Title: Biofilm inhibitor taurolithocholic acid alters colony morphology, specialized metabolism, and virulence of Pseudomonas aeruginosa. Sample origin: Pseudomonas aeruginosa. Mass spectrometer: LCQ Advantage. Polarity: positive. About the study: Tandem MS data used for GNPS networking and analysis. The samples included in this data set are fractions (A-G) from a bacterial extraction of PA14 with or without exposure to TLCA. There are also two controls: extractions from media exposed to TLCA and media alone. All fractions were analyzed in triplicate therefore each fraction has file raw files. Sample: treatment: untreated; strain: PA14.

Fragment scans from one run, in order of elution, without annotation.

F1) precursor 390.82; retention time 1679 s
peak_mz, Height [%]
111.90, 1
112.73, 2
148.90, 100
162.80, 2
166.67, 45
180.71, 2
259.17, 1
260.42, 15
278.66, 61

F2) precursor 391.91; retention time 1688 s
peak_mz, Height [%]
112.76, 5
120.90, 2
148.92, 99
149.84, 1
162.93, 5
166.67, 49
180.54, 4
258.96, 2
259.93, 13
260.55, 27
277.55, 1
278.65, 100
279.64, 1

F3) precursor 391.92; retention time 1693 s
peak_mz, Height [%]
111.66, 1
112.54, 3
148.92, 100
149.85, 1
162.94, 4
165.48, 1
166.65, 50
180.65, 4
256.15, 1
258.12, 3
258.86, 1
259.58, 4
260.44, 32
278.62, 99

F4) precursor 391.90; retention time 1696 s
peak_mz, Height [%]
112.52, 4
148.26, 4
148.92, 100
149.89, 2
162.87, 4
165.86, 2
166.69, 44
180.64, 2
258.79, 2
259.78, 7
260.52, 24
277.64, 4
278.65, 90
279.77, 3

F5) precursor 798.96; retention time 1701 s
peak_mz, Height [%]
340.15, 27
681.10, 55
684.64, 31
742.03, 21
745.21, 29
750.04, 55
753.50, 100
768.98, 52
780.39, 12
781.17, 15

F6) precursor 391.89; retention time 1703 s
peak_mz, Height [%]
112.40, 3
148.91, 100
166.02, 2
166.68, 46
180.88, 1
258.90, 3
260.36, 31
277.74, 2
278.67, 91
279.41, 1

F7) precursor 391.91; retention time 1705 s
peak_mz, Height [%]
112.58, 5
148.91, 100
150.08, 2
166.68, 45
228.86, 1
257.77, 2
259.95, 13
260.56, 32
277.48, 2
278.64, 86
279.78, 6

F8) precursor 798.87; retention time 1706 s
peak_mz, Height [%]
352.80, 18
404.99, 50
574.13, 39
574.92, 72
599.04, 63
603.09, 69
606.10, 79
686.95, 13
724.22, 26
734.19, 10
753.41, 67
757.48, 55
771.62, 20
798.57, 100

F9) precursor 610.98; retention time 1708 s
peak_mz, Height [%]
238.43, 8
250.78, 5
269.79, 5
281.74, 5
284.58, 17
285.69, 20
298.35, 12
299.45, 8
354.76, 100
355.77, 74
370.61, 6
371.79, 4
592.64, 4
611.07, 11

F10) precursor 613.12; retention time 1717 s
peak_mz, Height [%]
284.60, 23
286.52, 27
355.08, 60
355.82, 58
356.78, 80
357.76, 100
416.72, 33
417.71, 45
462.89, 59
480.71, 27
496.86, 22
498.77, 30
574.93, 42
579.77, 26

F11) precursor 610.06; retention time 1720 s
peak_mz, Height [%]
238.58, 3
266.85, 7
268.80, 3
280.75, 2
282.75, 2
283.99, 2
284.66, 20
298.54, 11
354.76, 100
370.74, 8
372.52, 4
386.25, 4
414.86, 3
576.58, 3

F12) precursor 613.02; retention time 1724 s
peak_mz, Height [%]
193.54, 20
268.83, 30
286.74, 30
354.87, 31
355.96, 86
356.82, 59
357.72, 100
360.67, 24
417.25, 28
462.78, 26
497.02, 27
575.10, 27
610.04, 24
612.99, 36

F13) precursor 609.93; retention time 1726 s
peak_mz, Height [%]
237.51, 2
238.53, 5
266.92, 4
268.79, 5
281.03, 2
284.63, 23
297.82, 3
298.56, 11
354.76, 100
370.83, 5
372.54, 2
386.48, 3
414.80, 3
576.75, 4

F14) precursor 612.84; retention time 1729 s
peak_mz, Height [%]
284.57, 8
287.46, 8
298.49, 5
354.78, 54
355.80, 27
356.77, 100
357.78, 11
371.55, 6
372.56, 10
416.72, 10
490.18, 7
578.76, 12
594.49, 19
608.82, 6

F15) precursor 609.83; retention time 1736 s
peak_mz, Height [%]
238.38, 4
266.77, 9
268.87, 5
280.92, 3
284.63, 25
298.35, 11
353.98, 2
354.79, 100
370.65, 6
372.35, 6
385.68, 2
414.52, 2
488.61, 3
576.68, 2

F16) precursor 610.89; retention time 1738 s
peak_mz, Height [%]
266.99, 3
284.18, 7
284.78, 5
298.47, 12
299.38, 2
354.78, 100
355.69, 17
369.28, 2
370.66, 6
372.13, 4
414.85, 2
576.60, 5
592.57, 3
610.63, 3

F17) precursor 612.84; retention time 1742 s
peak_mz, Height [%]
285.53, 13
298.59, 9
299.74, 10
354.83, 45
355.78, 47
356.71, 100
370.74, 8
371.72, 11
372.67, 11
578.67, 10
594.51, 17
608.90, 26
609.92, 13
613.11, 9

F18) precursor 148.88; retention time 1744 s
peak_mz, Height [%]
106.79, 3
115.71, 14
116.50, 7
119.66, 2
121.03, 3
129.48, 4
130.91, 3
148.91, 100

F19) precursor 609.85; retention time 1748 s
peak_mz, Height [%]
238.64, 3
266.91, 5
268.66, 7
280.74, 3
284.60, 28
298.54, 12
354.05, 2
354.81, 100
370.66, 6
372.38, 3
414.75, 4
446.37, 1
488.74, 2
576.66, 3

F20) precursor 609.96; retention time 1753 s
peak_mz, Height [%]
238.62, 6
266.80, 7
268.82, 4
280.84, 2
282.56, 2
284.61, 27
298.57, 15
354.78, 100
370.62, 4
372.52, 4
386.33, 2
414.75, 3
488.60, 3
576.68, 7

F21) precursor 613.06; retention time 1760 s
peak_mz, Height [%]
285.36, 34
286.57, 52
313.59, 21
324.50, 46
354.88, 23
356.01, 100
356.73, 35
357.78, 76
373.86, 58
386.49, 21
497.79, 20
595.14, 21
609.17, 19
612.76, 46

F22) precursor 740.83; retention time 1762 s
peak_mz, Height [%]
357.83, 57
386.66, 36
443.84, 74
478.17, 22
498.74, 18
503.89, 34
568.44, 29
582.04, 35
630.00, 27
682.66, 22
700.14, 18
722.55, 68
724.34, 100
740.95, 22

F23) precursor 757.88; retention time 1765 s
peak_mz, Height [%]
282.75, 27
284.21, 35
297.66, 59
298.51, 98
340.92, 16
344.68, 14
358.53, 100
386.90, 9
414.68, 32
428.72, 38
502.69, 73
589.63, 24
645.56, 13
758.15, 31

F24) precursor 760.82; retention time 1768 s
peak_mz, Height [%]
266.78, 14
280.83, 24
281.89, 13
282.87, 27
298.54, 77
299.56, 46
300.52, 49
358.47, 12
428.71, 37
429.70, 29
430.78, 45
502.77, 34
503.75, 31
504.73, 100

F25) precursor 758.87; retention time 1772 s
peak_mz, Height [%]
238.64, 4
266.87, 9
280.90, 28
282.36, 4
297.43, 4
298.43, 100
312.46, 5
354.90, 8
358.24, 31
358.89, 7
414.75, 7
428.73, 44
502.71, 100
503.73, 5

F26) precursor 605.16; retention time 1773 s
peak_mz, Height [%]
306.52, 4
354.22, 4
360.09, 4
362.25, 17
409.90, 14
415.19, 5
417.61, 5
418.48, 15
425.47, 7
482.92, 8
492.98, 60
549.00, 100
549.71, 6
594.97, 51

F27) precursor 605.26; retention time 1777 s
peak_mz, Height [%]
305.86, 3
306.53, 6
313.48, 3
353.95, 4
361.92, 7
409.97, 11
418.38, 13
437.00, 7
482.77, 7
493.00, 57
493.72, 4
549.09, 100
594.91, 37
605.17, 3

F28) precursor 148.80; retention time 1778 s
peak_mz, Height [%]
55.80, 3
101.49, 2
116.30, 11
117.57, 3
120.64, 2
134.43, 4
148.90, 100

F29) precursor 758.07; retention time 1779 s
peak_mz, Height [%]
238.52, 4
266.64, 5
280.90, 15
297.71, 11
298.49, 100
340.80, 8
344.56, 8
356.44, 5
358.26, 22
428.66, 18
430.94, 5
444.73, 9
502.56, 51
713.05, 6

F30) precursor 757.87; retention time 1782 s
peak_mz, Height [%]
266.77, 14
280.78, 42
298.46, 100
324.76, 11
340.76, 12
342.63, 11
344.37, 32
354.92, 10
356.46, 25
372.60, 10
428.49, 19
502.75, 24
532.85, 9
724.76, 15
